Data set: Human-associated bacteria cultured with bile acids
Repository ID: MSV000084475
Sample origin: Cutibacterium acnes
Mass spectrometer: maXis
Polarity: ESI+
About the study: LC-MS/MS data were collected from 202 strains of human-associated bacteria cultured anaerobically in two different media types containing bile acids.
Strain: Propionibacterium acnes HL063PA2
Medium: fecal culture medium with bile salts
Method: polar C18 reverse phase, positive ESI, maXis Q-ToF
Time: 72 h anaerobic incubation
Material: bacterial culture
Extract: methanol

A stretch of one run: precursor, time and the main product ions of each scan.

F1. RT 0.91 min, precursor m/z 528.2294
mz | 85.027 | 86.097 | 87.031 | 97.027 | 115.039 | 131.058 | 132.104 | 133.049 | 182.118 | 190.069 | 200.129 | 201.133 | 210.112 | 218.139 | 228.124 | 246.134 | 247.139 | 264.146 | 378.177 | 464.213 | 510.221
Rel. Int. | 22 | 52 | 30 | 138 | 82 | 44 | 43 | 34 | 32 | 29 | 407 | 32 | 66 | 187 | 258 | 1000 | 103 | 27 | 36 | 44 | 52

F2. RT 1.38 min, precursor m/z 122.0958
mz | 77.037 | 78.983 | 79.054 | 81.934 | 84.959 | 91.054 | 92.058 | 95.048 | 96.049 | 99.945 | 103.053 | 104.056 | 105.043 | 105.069 | 106.073 | 110.056
Rel. Int. | 258 | 20 | 552 | 24 | 31 | 42 | 42 | 34 | 61 | 25 | 539 | 64 | 29 | 1000 | 151 | 35

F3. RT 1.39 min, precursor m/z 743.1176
mz | 105.069 | 122.095 | 152.055 | 251.153 | 323.075 | 351.962 | 359.147 | 420.194 | 453.098 | 463.109 | 466.227 | 477.992 | 514.768 | 537.233 | 540.008 | 558.031 | 567.289 | 622.028 | 623.034 | 655.512 | 664.203 | 716.856
Rel. Int. | 363 | 233 | 79 | 55 | 80 | 61 | 73 | 61 | 55 | 58 | 57 | 58 | 56 | 57 | 78 | 66 | 56 | 1000 | 191 | 73 | 86 | 68

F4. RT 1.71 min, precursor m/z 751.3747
mz | 112.076 | 131.035 | 136.057 | 301.193 | 302.190 | 334.001 | 352.171 | 373.212 | 380.153 | 430.190 | 451.190 | 469.281 | 515.223 | 527.310 | 533.310 | 568.159 | 600.010 | 621.996 | 622.032 | 688.096 | 741.279 | 751.369
Rel. Int. | 140 | 116 | 158 | 208 | 128 | 113 | 144 | 135 | 168 | 147 | 177 | 128 | 135 | 130 | 170 | 140 | 142 | 111 | 118 | 175 | 116 | 1000

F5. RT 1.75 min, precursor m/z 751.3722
mz | 244.164 | 283.106 | 301.187 | 311.069 | 312.169 | 348.098 | 365.071 | 408.474 | 444.128 | 452.208 | 501.063 | 526.296 | 527.291 | 540.014 | 582.461 | 614.287 | 621.662 | 647.473 | 666.306 | 711.918 | 734.297 | 751.375
Rel. Int. | 243 | 190 | 125 | 82 | 86 | 86 | 88 | 98 | 94 | 92 | 96 | 155 | 127 | 80 | 120 | 112 | 108 | 118 | 98 | 80 | 100 | 1000

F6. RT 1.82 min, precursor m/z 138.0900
mz | 80.942 | 81.034 | 94.062 | 98.949 | 100.942 | 116.967 | 117.055 | 118.902 | 121.077 | 122.999 | 138.091
Rel. Int. | 223 | 97 | 97 | 75 | 95 | 90 | 122 | 55 | 538 | 100 | 1000

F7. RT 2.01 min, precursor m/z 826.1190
mz | 132.078 | 146.057 | 188.071 | 189.070 | 205.095 | 206.101 | 277.151 | 280.118 | 431.209 | 465.998 | 539.991 | 617.188 | 617.769 | 622.029 | 622.418 | 623.027 | 624.029 | 637.660 | 685.014 | 725.088 | 736.008 | 819.245
Rel. Int. | 37 | 40 | 577 | 56 | 220 | 41 | 59 | 85 | 40 | 48 | 42 | 39 | 51 | 1000 | 38 | 83 | 73 | 44 | 58 | 39 | 38 | 39

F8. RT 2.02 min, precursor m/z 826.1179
mz | 112.050 | 146.059 | 188.069 | 189.073 | 205.096 | 262.108 | 263.110 | 265.112 | 280.115 | 286.044 | 388.880 | 455.242 | 477.978 | 515.981 | 530.571 | 558.321 | 622.028 | 623.033 | 624.033 | 674.374 | 682.469
Rel. Int. | 24 | 48 | 297 | 33 | 99 | 37 | 24 | 24 | 35 | 26 | 28 | 22 | 26 | 33 | 27 | 23 | 1000 | 191 | 25 | 21 | 30

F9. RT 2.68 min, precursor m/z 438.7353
mz | 84.079 | 86.095 | 130.064 | 146.062 | 159.092 | 181.133 | 183.148 | 185.165 | 188.071 | 205.095 | 211.144 | 212.143 | 215.124 | 229.152 | 231.165 | 233.097 | 235.080 | 295.176 | 324.227 | 356.165 | 386.241 | 387.242
Rel. Int. | 259 | 268 | 80 | 164 | 121 | 104 | 270 | 83 | 1000 | 242 | 245 | 84 | 76 | 162 | 63 | 85 | 66 | 66 | 71 | 60 | 98 | 63

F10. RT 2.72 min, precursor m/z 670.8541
mz | 120.079 | 136.074 | 173.129 | 201.123 | 202.125 | 217.132 | 235.143 | 245.127 | 255.170 | 261.122 | 270.118 | 300.190 | 301.192 | 337.225 | 435.258 | 439.731 | 440.235 | 480.257 | 521.262 | 617.303 | 634.331 | 635.332
Rel. Int. | 76 | 248 | 306 | 937 | 93 | 175 | 81 | 159 | 68 | 165 | 151 | 1000 | 195 | 68 | 76 | 102 | 72 | 93 | 89 | 105 | 723 | 284

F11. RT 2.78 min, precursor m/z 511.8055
mz | 86.095 | 112.083 | 136.074 | 157.132 | 159.087 | 185.164 | 186.173 | 199.182 | 228.180 | 233.129 | 239.152 | 256.176 | 261.120 | 268.171 | 321.707 | 357.210 | 402.200 | 405.723 | 406.233 | 420.692 | 434.243 | 509.261
Rel. Int. | 666 | 233 | 148 | 138 | 146 | 1000 | 133 | 146 | 140 | 283 | 175 | 146 | 265 | 137 | 129 | 214 | 261 | 352 | 190 | 129 | 194 | 308

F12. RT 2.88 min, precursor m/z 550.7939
mz | 86.094 | 101.070 | 155.081 | 183.150 | 213.088 | 213.115 | 217.133 | 230.114 | 231.117 | 235.145 | 236.136 | 243.100 | 263.144 | 293.330 | 337.221 | 338.226 | 365.217 | 369.100 | 399.225 | 437.650 | 486.740 | 540.980
Rel. Int. | 106 | 98 | 246 | 107 | 151 | 95 | 141 | 1000 | 209 | 178 | 92 | 102 | 189 | 84 | 282 | 195 | 317 | 96 | 96 | 91 | 87 | 80

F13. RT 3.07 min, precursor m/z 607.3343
mz | 86.096 | 136.077 | 155.080 | 183.148 | 185.163 | 213.088 | 213.158 | 217.130 | 230.113 | 231.116 | 245.133 | 252.133 | 261.125 | 337.224 | 365.219 | 366.220 | 376.222 | 399.201 | 473.278 | 484.293 | 581.346 | 594.320
Rel. Int. | 46 | 110 | 83 | 75 | 100 | 195 | 94 | 52 | 1000 | 160 | 46 | 65 | 36 | 125 | 256 | 68 | 51 | 84 | 37 | 42 | 70 | 70

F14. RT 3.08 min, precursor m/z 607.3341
mz | 86.097 | 136.074 | 155.083 | 185.165 | 211.140 | 213.087 | 213.158 | 214.162 | 217.131 | 230.114 | 231.117 | 245.128 | 263.146 | 268.165 | 337.224 | 365.218 | 366.223 | 399.201 | 408.193 | 581.350 | 592.350 | 594.327
Rel. Int. | 42 | 114 | 53 | 144 | 52 | 139 | 193 | 47 | 73 | 1000 | 128 | 42 | 39 | 43 | 168 | 207 | 39 | 78 | 42 | 60 | 44 | 59

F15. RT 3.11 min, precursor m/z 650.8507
mz | 136.074 | 173.127 | 183.146 | 201.123 | 213.085 | 230.113 | 231.116 | 252.138 | 263.137 | 282.184 | 300.190 | 301.195 | 337.224 | 338.222 | 365.218 | 462.267 | 463.255 | 581.347 | 594.322 | 595.331 | 609.339 | 610.353
Rel. Int. | 46 | 114 | 48 | 369 | 96 | 1000 | 60 | 37 | 35 | 36 | 246 | 42 | 233 | 49 | 139 | 60 | 79 | 64 | 166 | 68 | 169 | 39

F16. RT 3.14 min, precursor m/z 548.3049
mz | 86.097 | 101.071 | 102.053 | 136.075 | 143.116 | 144.120 | 198.121 | 211.143 | 226.122 | 244.093 | 249.156 | 250.166 | 277.153 | 292.124 | 305.160 | 339.205 | 340.204 | 355.163 | 435.273 | 436.274 | 454.224 | 502.258
Rel. Int. | 1000 | 202 | 210 | 791 | 367 | 238 | 402 | 185 | 427 | 161 | 325 | 192 | 202 | 196 | 158 | 415 | 194 | 646 | 465 | 233 | 346 | 169

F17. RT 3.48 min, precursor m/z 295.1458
mz | 98.973 | 103.050 | 105.076 | 113.031 | 119.075 | 120.079 | 131.075 | 152.104 | 165.060 | 168.905 | 179.049 | 189.011 | 196.966 | 222.125 | 224.134 | 231.145 | 250.062 | 254.020 | 258.746 | 267.143 | 271.054 | 273.071
Rel. Int. | 123 | 114 | 166 | 199 | 136 | 1000 | 125 | 117 | 101 | 68 | 71 | 104 | 112 | 341 | 136 | 120 | 131 | 87 | 76 | 123 | 82 | 147

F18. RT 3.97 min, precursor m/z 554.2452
mz | 184.070 | 194.931 | 253.097 | 272.875 | 281.003 | 288.919 | 356.079 | 365.257 | 392.262 | 397.976 | 399.332 | 412.163 | 413.268 | 414.265 | 431.038 | 502.268 | 518.222 | 536.230 | 537.250 | 538.231 | 548.902 | 554.244
Rel. Int. | 11 | 11 | 9 | 15 | 12 | 9 | 9 | 11 | 12 | 13 | 12 | 11 | 16 | 10 | 10 | 18 | 15 | 134 | 52 | 20 | 14 | 1000

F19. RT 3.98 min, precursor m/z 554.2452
mz | 132.987 | 139.076 | 179.105 | 199.181 | 218.981 | 222.011 | 229.158 | 276.167 | 336.231 | 350.189 | 377.241 | 395.202 | 412.215 | 482.049 | 500.218 | 502.269 | 514.203 | 518.226 | 519.234 | 536.234 | 537.248 | 554.247
Rel. Int. | 11 | 9 | 8 | 9 | 9 | 8 | 13 | 13 | 11 | 10 | 9 | 10 | 10 | 9 | 8 | 9 | 10 | 14 | 22 | 144 | 37 | 1000

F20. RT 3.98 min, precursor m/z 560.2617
mz | 171.108 | 177.105 | 183.148 | 187.107 | 220.149 | 222.806 | 258.005 | 337.254 | 364.090 | 414.204 | 424.929 | 435.233 | 447.237 | 447.279 | 506.216 | 522.260 | 533.225 | 544.352 | 554.213 | 554.254 | 558.233 | 560.262
Rel. Int. | 12 | 12 | 12 | 9 | 9 | 8 | 8 | 16 | 14 | 14 | 11 | 11 | 8 | 10 | 12 | 13 | 15 | 8 | 12 | 24 | 20 | 1000

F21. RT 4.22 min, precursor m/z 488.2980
mz | 86.097 | 120.085 | 178.168 | 220.931 | 222.990 | 258.884 | 300.118 | 308.163 | 320.918 | 332.043 | 355.043 | 355.100 | 395.263 | 413.262 | 418.334 | 433.292 | 441.262 | 452.259 | 470.280 | 471.290 | 485.149 | 488.299
Rel. Int. | 22 | 26 | 20 | 25 | 31 | 26 | 28 | 20 | 41 | 24 | 25 | 21 | 23 | 217 | 19 | 19 | 21 | 21 | 121 | 69 | 21 | 1000

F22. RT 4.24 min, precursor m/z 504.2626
mz | 115.958 | 126.091 | 144.079 | 204.088 | 213.085 | 271.171 | 351.015 | 412.241 | 440.250 | 447.244 | 453.736 | 460.276 | 461.275 | 468.252 | 469.250 | 485.267 | 486.090 | 486.248 | 487.255 | 489.266 | 496.291 | 504.262
Rel. Int. | 20 | 28 | 28 | 27 | 32 | 19 | 25 | 19 | 54 | 18 | 30 | 30 | 27 | 23 | 20 | 19 | 21 | 132 | 29 | 52 | 21 | 1000

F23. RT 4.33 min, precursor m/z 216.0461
mz | 84.079 | 84.958 | 90.901 | 112.920 | 116.055 | 121.025 | 123.067 | 128.062 | 129.061 | 154.066 | 155.075 | 158.093 | 169.097 | 171.027 | 172.031 | 173.025 | 184.918 | 187.125 | 200.949 | 201.028 | 202.017 | 216.046
Rel. Int. | 78 | 125 | 57 | 73 | 67 | 83 | 60 | 68 | 68 | 75 | 88 | 60 | 58 | 166 | 86 | 101 | 88 | 63 | 88 | 287 | 45 | 1000

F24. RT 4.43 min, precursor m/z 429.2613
mz | 80.944 | 90.974 | 108.992 | 145.100 | 184.895 | 227.178 | 240.896 | 245.042 | 285.099 | 290.155 | 298.166 | 307.245 | 314.196 | 320.250 | 335.237 | 339.046 | 339.299 | 358.134 | 366.891 | 367.144 | 411.239 | 429.262
Rel. Int. | 54 | 67 | 50 | 65 | 78 | 52 | 94 | 84 | 65 | 57 | 54 | 71 | 52 | 68 | 58 | 65 | 55 | 60 | 55 | 73 | 71 | 1000

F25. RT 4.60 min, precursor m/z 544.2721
mz | 158.983 | 164.929 | 177.010 | 179.147 | 206.898 | 224.140 | 290.948 | 292.204 | 332.957 | 342.972 | 385.193 | 394.166 | 394.841 | 396.891 | 409.207 | 418.918 | 441.266 | 444.802 | 490.340 | 501.016 | 524.217 | 544.270
Rel. Int. | 53 | 39 | 64 | 37 | 38 | 44 | 41 | 82 | 72 | 78 | 54 | 54 | 46 | 45 | 46 | 45 | 57 | 68 | 37 | 42 | 64 | 1000

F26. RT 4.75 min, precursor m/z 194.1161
mz | 84.960 | 85.012 | 107.050 | 131.945 | 132.960 | 134.013 | 135.044 | 136.043 | 137.983 | 149.023 | 164.065 | 180.907
Rel. Int. | 99 | 60 | 428 | 62 | 74 | 41 | 1000 | 58 | 107 | 76 | 74 | 64

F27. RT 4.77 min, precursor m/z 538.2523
mz | 184.072 | 188.917 | 212.142 | 280.071 | 298.856 | 301.014 | 311.149 | 331.747 | 331.800 | 337.244 | 383.133 | 394.746 | 402.747 | 418.874 | 425.991 | 429.187 | 449.287 | 471.569 | 504.265 | 520.233 | 521.238 | 538.249
Rel. Int. | 53 | 58 | 61 | 62 | 43 | 46 | 47 | 42 | 42 | 49 | 41 | 44 | 103 | 78 | 56 | 53 | 70 | 47 | 58 | 96 | 197 | 1000

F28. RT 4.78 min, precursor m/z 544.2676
mz | 80.945 | 169.047 | 200.953 | 253.006 | 283.213 | 304.859 | 307.055 | 320.926 | 323.227 | 324.884 | 328.840 | 330.970 | 338.809 | 340.972 | 348.927 | 354.973 | 397.229 | 412.010 | 494.002 | 539.262 | 542.251 | 544.267
Rel. Int. | 24 | 18 | 26 | 20 | 24 | 16 | 19 | 19 | 21 | 16 | 20 | 20 | 15 | 20 | 15 | 16 | 18 | 17 | 18 | 18 | 37 | 1000

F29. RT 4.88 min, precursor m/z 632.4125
mz | 199.147 | 245.154 | 337.254 | 355.263 | 356.267 | 357.272 | 373.275 | 374.275 | 410.256 | 419.264 | 428.269 | 429.233 | 431.277 | 432.281 | 447.243 | 448.246 | 465.252 | 466.258 | 483.265
Rel. Int. | 23 | 39 | 40 | 1000 | 291 | 51 | 196 | 67 | 36 | 21 | 22 | 22 | 103 | 27 | 233 | 45 | 298 | 89 | 80

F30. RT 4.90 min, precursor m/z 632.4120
mz | 227.179 | 245.153 | 247.167 | 337.253 | 355.263 | 356.267 | 357.273 | 373.274 | 374.276 | 375.278 | 428.269 | 428.765 | 429.236 | 431.277 | 432.279 | 433.286 | 447.243 | 448.246 | 465.253 | 466.260 | 483.264 | 484.265
Rel. Int. | 22 | 37 | 27 | 31 | 1000 | 316 | 38 | 220 | 34 | 21 | 27 | 27 | 22 | 236 | 76 | 32 | 201 | 37 | 213 | 89 | 59 | 21

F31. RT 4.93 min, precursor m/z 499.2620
mz | 215.021 | 242.977 | 282.909 | 303.067 | 305.111 | 373.212 | 409.163 | 411.153 | 417.233 | 426.178 | 427.184 | 435.229 | 447.261 | 453.258 | 454.263 | 455.267 | 457.241 | 464.282 | 465.246 | 471.257 | 483.195 | 499.261
Rel. Int. | 33 | 28 | 38 | 24 | 27 | 36 | 48 | 27 | 43 | 29 | 73 | 53 | 30 | 1000 | 333 | 59 | 30 | 27 | 108 | 71 | 48 | 38

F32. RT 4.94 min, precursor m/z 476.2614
mz | 163.119 | 171.071 | 200.156 | 250.179 | 265.200 | 303.091 | 307.996 | 317.092 | 355.259 | 356.275 | 357.257 | 429.230 | 431.270 | 432.279 | 447.242 | 448.250 | 449.012 | 453.256 | 456.249 | 465.250 | 466.261 | 467.249
Rel. Int. | 63 | 93 | 69 | 69 | 67 | 67 | 79 | 63 | 1000 | 140 | 74 | 120 | 87 | 127 | 401 | 211 | 86 | 87 | 72 | 430 | 168 | 75

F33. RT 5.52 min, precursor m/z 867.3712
mz | 86.097 | 120.079 | 183.151 | 198.113 | 239.761 | 302.873 | 348.133 | 365.208 | 437.206 | 438.187 | 453.166 | 453.881 | 454.170 | 455.171 | 468.851 | 504.023 | 555.772 | 682.772 | 709.417
Rel. Int. | 28 | 26 | 30 | 24 | 22 | 22 | 20 | 23 | 22 | 27 | 1000 | 21 | 349 | 174 | 21 | 21 | 22 | 20 | 20

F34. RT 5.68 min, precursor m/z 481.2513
mz | 90.976 | 128.952 | 185.017 | 188.116 | 198.119 | 206.971 | 232.932 | 258.248 | 264.833 | 268.940 | 297.112 | 375.168 | 392.172 | 403.242 | 417.231 | 423.249 | 435.244 | 436.258 | 453.253 | 465.169 | 466.292 | 478.276
Rel. Int. | 70 | 91 | 75 | 75 | 83 | 79 | 83 | 83 | 64 | 64 | 85 | 102 | 83 | 66 | 71 | 75 | 1000 | 62 | 166 | 68 | 73 | 71

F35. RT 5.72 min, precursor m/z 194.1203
mz | 77.037 | 79.057 | 85.942 | 96.995 | 105.070 | 107.049 | 108.051 | 121.025 | 124.110 | 135.044 | 136.048 | 136.926 | 142.999 | 154.937 | 156.029 | 172.953 | 194.117
Rel. Int. | 39 | 54 | 46 | 49 | 73 | 479 | 111 | 38 | 53 | 1000 | 170 | 39 | 43 | 37 | 58 | 55 | 333

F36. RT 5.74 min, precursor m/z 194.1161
mz | 79.049 | 85.948 | 107.050 | 109.056 | 134.996 | 135.042 | 136.047 | 159.118 | 194.117
Rel. Int. | 52 | 69 | 489 | 92 | 52 | 1000 | 49 | 44 | 220

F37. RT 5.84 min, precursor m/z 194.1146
mz | 82.981 | 98.985 | 107.048 | 112.988 | 135.044 | 136.046 | 150.940
Rel. Int. | 75 | 54 | 627 | 71 | 1000 | 142 | 103

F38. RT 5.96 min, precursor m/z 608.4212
mz | 161.130 | 175.149 | 181.118 | 189.163 | 207.139 | 247.176 | 261.191 | 339.268 | 341.280 | 357.278 | 358.285 | 403.261 | 403.771 | 412.274 | 412.769 | 431.244 | 432.249 | 449.257 | 450.258 | 467.267 | 599.408 | 608.416
Rel. Int. | 24 | 27 | 37 | 37 | 28 | 25 | 24 | 32 | 24 | 1000 | 312 | 69 | 58 | 76 | 38 | 146 | 60 | 292 | 64 | 233 | 31 | 34

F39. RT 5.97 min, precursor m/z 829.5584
mz | 184.074 | 255.075 | 357.277 | 415.280 | 416.285 | 433.295 | 435.249 | 437.194 | 437.263 | 438.207 | 438.267 | 829.551
Rel. Int. | 94 | 23 | 33 | 140 | 31 | 21 | 36 | 240 | 1000 | 70 | 180 | 44

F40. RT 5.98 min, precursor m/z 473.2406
mz | 80.945 | 82.946 | 137.057 | 147.089 | 252.060 | 300.083 | 303.154 | 328.156 | 396.233 | 404.232 | 413.239 | 413.278 | 415.280 | 417.301 | 429.241 | 431.195 | 431.250 | 433.294 | 437.267 | 441.752 | 449.257 | 455.281
Rel. Int. | 258 | 59 | 90 | 103 | 109 | 65 | 61 | 96 | 72 | 111 | 205 | 89 | 1000 | 113 | 79 | 66 | 387 | 161 | 199 | 74 | 210 | 66

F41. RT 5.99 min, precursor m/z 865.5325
mz | 80.947 | 337.278 | 338.271 | 357.277 | 415.280 | 419.244 | 435.245 | 437.264 | 438.274 | 461.236 | 465.708 | 467.274 | 473.155 | 473.241 | 474.239 | 475.235 | 476.237 | 626.902 | 657.338 | 717.232 | 797.100 | 824.545
Rel. Int. | 256 | 67 | 26 | 39 | 47 | 26 | 29 | 189 | 26 | 30 | 33 | 29 | 28 | 1000 | 250 | 193 | 69 | 30 | 34 | 28 | 27 | 53

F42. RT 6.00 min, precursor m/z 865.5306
mz | 80.947 | 82.945 | 140.069 | 415.283 | 431.248 | 437.227 | 437.263 | 438.265 | 473.241 | 474.246 | 475.241 | 476.241 | 559.787 | 563.216 | 574.252 | 611.373 | 631.799 | 651.894 | 707.159 | 804.114 | 817.963 | 830.589
Rel. Int. | 157 | 41 | 30 | 98 | 36 | 47 | 268 | 78 | 1000 | 370 | 362 | 111 | 32 | 42 | 35 | 31 | 31 | 36 | 41 | 31 | 42 | 42

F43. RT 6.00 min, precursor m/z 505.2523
mz | 107.966 | 112.097 | 121.024 | 130.039 | 140.068 | 159.070 | 255.202 | 324.167 | 358.274 | 395.233 | 402.170 | 405.108 | 413.215 | 413.258 | 431.244 | 432.258 | 433.299 | 435.245 | 437.266 | 439.264 | 449.251 | 457.264
Rel. Int. | 197 | 123 | 118 | 96 | 88 | 159 | 76 | 101 | 81 | 81 | 81 | 78 | 93 | 139 | 254 | 78 | 81 | 144 | 1000 | 81 | 317 | 176

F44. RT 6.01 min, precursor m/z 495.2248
mz | 86.095 | 90.976 | 136.074 | 136.120 | 184.070 | 221.924 | 230.042 | 288.105 | 308.102 | 341.159 | 358.283 | 410.331 | 429.210 | 432.188 | 433.286 | 437.189 | 437.263 | 438.280 | 440.758 | 444.288 | 449.254 | 453.236
Rel. Int. | 62 | 51 | 55 | 55 | 153 | 82 | 57 | 77 | 40 | 45 | 55 | 61 | 60 | 48 | 91 | 65 | 1000 | 109 | 54 | 44 | 72 | 48

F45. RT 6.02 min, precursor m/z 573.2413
mz | 213.158 | 220.931 | 262.954 | 368.881 | 373.163 | 385.276 | 407.182 | 413.236 | 415.271 | 419.258 | 422.862 | 429.188 | 437.213 | 437.264 | 438.268 | 442.268 | 449.253 | 459.307 | 478.290 | 497.207 | 505.253 | 551.236
Rel. Int. | 42 | 59 | 70 | 60 | 75 | 75 | 50 | 64 | 69 | 82 | 67 | 50 | 42 | 1000 | 278 | 72 | 69 | 42 | 55 | 55 | 191 | 72

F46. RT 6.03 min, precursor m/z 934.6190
mz | 104.105 | 158.963 | 204.088 | 332.914 | 335.811 | 441.975 | 461.202 | 481.127 | 483.247 | 506.265 | 506.926 | 541.168 | 542.325 | 543.138 | 543.332 | 544.326 | 545.151 | 545.203 | 745.173 | 846.530 | 884.436 | 923.501
Rel. Int. | 229 | 164 | 111 | 92 | 106 | 77 | 99 | 92 | 424 | 82 | 92 | 149 | 1000 | 101 | 135 | 125 | 92 | 96 | 84 | 99 | 84 | 99

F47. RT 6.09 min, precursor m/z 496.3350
mz | 82.943 | 125.000 | 160.979 | 164.929 | 184.072 | 200.954 | 222.979 | 230.966 | 235.069 | 258.109 | 274.878 | 294.870 | 303.011 | 307.839 | 313.947 | 338.174 | 417.132 | 437.262 | 467.278
Rel. Int. | 47 | 156 | 62 | 48 | 1000 | 52 | 49 | 44 | 74 | 45 | 40 | 52 | 34 | 48 | 40 | 51 | 63 | 487 | 70

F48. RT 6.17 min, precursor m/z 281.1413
mz | 86.956 | 97.062 | 133.063 | 260.110
Rel. Int. | 698 | 1000 | 540 | 667

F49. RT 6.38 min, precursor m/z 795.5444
mz | 90.975 | 197.040 | 200.949 | 204.095 | 209.048 | 233.083 | 242.936 | 245.122 | 281.145 | 302.893 | 310.840 | 341.207 | 425.168 | 451.180 | 452.784 | 463.389 | 502.069 | 513.970 | 529.806 | 736.544 | 792.957 | 795.546
Rel. Int. | 87 | 98 | 146 | 80 | 103 | 82 | 91 | 89 | 98 | 98 | 96 | 187 | 123 | 107 | 96 | 82 | 87 | 82 | 100 | 89 | 84 | 1000

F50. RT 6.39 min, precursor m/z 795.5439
mz | 200.953 | 226.961 | 252.873 | 256.897 | 264.954 | 308.170 | 327.889 | 329.262 | 352.811 | 384.878 | 452.777 | 512.348 | 521.193 | 568.855 | 588.020 | 608.997 | 613.155 | 710.765 | 738.528 | 764.448 | 793.522 | 795.546
Rel. Int. | 260 | 107 | 287 | 113 | 123 | 142 | 110 | 131 | 113 | 118 | 105 | 121 | 129 | 185 | 188 | 126 | 113 | 129 | 107 | 118 | 123 | 1000

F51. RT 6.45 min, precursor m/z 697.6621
mz | 90.974 | 128.952 | 135.002 | 145.059 | 163.116 | 226.949 | 265.936 | 299.018 | 328.927 | 353.900 | 355.285 | 359.941 | 360.323 | 361.330 | 363.185 | 365.116 | 405.028 | 439.172 | 487.213 | 581.754 | 634.061 | 695.074
Rel. Int. | 64 | 56 | 64 | 50 | 46 | 104 | 51 | 49 | 42 | 46 | 61 | 42 | 1000 | 253 | 56 | 50 | 45 | 52 | 47 | 41 | 43 | 46

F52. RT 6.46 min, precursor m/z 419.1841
mz | 80.947 | 83.059 | 90.974 | 109.102 | 135.112 | 146.981 | 148.117 | 158.966 | 161.094 | 184.073 | 194.116 | 197.100 | 203.043 | 221.049 | 264.265 | 285.106 | 321.148 | 321.296 | 377.302 | 405.163 | 417.281 | 419.185
Rel. Int. | 55 | 155 | 88 | 45 | 43 | 119 | 26 | 58 | 35 | 87 | 51 | 48 | 40 | 27 | 32 | 40 | 94 | 51 | 57 | 48 | 45 | 1000

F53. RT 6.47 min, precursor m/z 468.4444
mz | 102.088 | 109.101 | 128.952 | 129.049 | 135.007 | 175.088 | 224.880 | 270.996 | 294.897 | 303.861 | 303.923 | 311.294 | 312.305 | 328.310 | 329.332 | 367.224 | 368.354 | 369.368 | 408.141 | 425.314 | 442.373 | 468.441
Rel. Int. | 103 | 95 | 115 | 95 | 95 | 90 | 78 | 137 | 115 | 115 | 130 | 117 | 139 | 171 | 108 | 115 | 1000 | 78 | 110 | 73 | 110 | 213

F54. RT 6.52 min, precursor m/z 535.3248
mz | 128.952 | 137.062 | 166.056 | 182.893 | 192.913 | 218.918 | 245.147 | 264.271 | 277.214 | 279.157 | 280.161 | 281.161 | 284.842 | 289.211 | 298.175 | 419.292 | 447.016 | 458.316 | 466.198 | 533.292 | 533.356
Rel. Int. | 143 | 154 | 128 | 53 | 92 | 64 | 56 | 77 | 88 | 1000 | 184 | 75 | 75 | 43 | 79 | 60 | 60 | 77 | 92 | 132 | 64

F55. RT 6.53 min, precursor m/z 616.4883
mz | 82.948 | 86.093 | 128.952 | 132.986 | 168.940 | 225.092 | 226.948 | 266.136 | 269.930 | 279.157 | 280.164 | 282.960 | 360.333 | 384.767 | 393.971 | 413.980 | 437.973 | 476.015 | 477.987 | 483.331 | 527.536 | 558.019
Rel. Int. | 82 | 67 | 89 | 62 | 71 | 67 | 101 | 100 | 63 | 1000 | 92 | 62 | 54 | 63 | 250 | 68 | 62 | 60 | 79 | 57 | 90 | 57

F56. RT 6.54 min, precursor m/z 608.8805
mz | 175.140 | 186.895 | 200.951 | 218.920 | 235.126 | 248.957 | 334.967 | 336.925 | 338.001 | 340.006 | 341.206 | 343.042 | 349.202 | 360.888 | 404.909 | 526.067 | 546.344 | 550.346 | 604.367 | 605.002 | 605.415 | 606.421
Rel. Int. | 55 | 118 | 1000 | 71 | 55 | 84 | 78 | 69 | 76 | 73 | 95 | 80 | 78 | 73 | 56 | 44 | 60 | 109 | 49 | 45 | 229 | 84

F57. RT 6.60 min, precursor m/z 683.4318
mz | 90.977 | 184.069 | 199.091 | 200.953 | 206.916 | 216.934 | 226.947 | 273.151 | 283.284 | 288.900 | 336.933 | 343.128 | 353.172 | 353.214 | 384.773 | 411.123 | 477.184 | 487.232 | 489.289 | 643.082 | 647.393 | 683.430
Rel. Int. | 107 | 80 | 67 | 58 | 100 | 58 | 73 | 52 | 62 | 55 | 77 | 51 | 57 | 58 | 65 | 48 | 89 | 57 | 88 | 58 | 57 | 1000

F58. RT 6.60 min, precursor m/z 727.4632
mz | 90.976 | 119.089 | 184.074 | 208.095 | 224.883 | 259.924 | 284.939 | 296.152 | 310.151 | 318.869 | 320.861 | 348.988 | 352.905 | 360.218 | 392.198 | 479.958 | 491.736 | 542.500 | 545.214 | 592.346 | 642.965 | 727.460
Rel. Int. | 129 | 198 | 822 | 100 | 107 | 98 | 102 | 93 | 100 | 120 | 156 | 110 | 98 | 132 | 100 | 107 | 110 | 154 | 105 | 156 | 102 | 1000

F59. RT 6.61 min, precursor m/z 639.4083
mz | 127.041 | 128.955 | 158.966 | 174.951 | 194.121 | 242.928 | 264.269 | 265.266 | 272.158 | 309.122 | 319.149 | 341.267 | 364.856 | 379.298 | 388.773 | 437.257 | 472.983 | 474.705 | 567.272 | 635.898 | 637.385 | 639.406
Rel. Int. | 54 | 54 | 58 | 52 | 72 | 69 | 114 | 58 | 55 | 76 | 54 | 66 | 80 | 62 | 58 | 65 | 54 | 68 | 55 | 58 | 97 | 1000

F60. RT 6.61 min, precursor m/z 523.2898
mz | 86.097 | 88.036 | 104.106 | 158.962 | 184.072 | 184.887 | 252.878 | 258.116 | 263.862 | 290.899 | 294.174 | 346.238 | 381.272 | 393.234 | 394.163 | 394.254 | 420.147 | 422.261 | 438.987 | 447.253 | 467.215 | 523.286
Rel. Int. | 42 | 38 | 252 | 39 | 1000 | 95 | 78 | 92 | 44 | 42 | 48 | 41 | 47 | 39 | 55 | 41 | 54 | 70 | 58 | 43 | 81 | 339
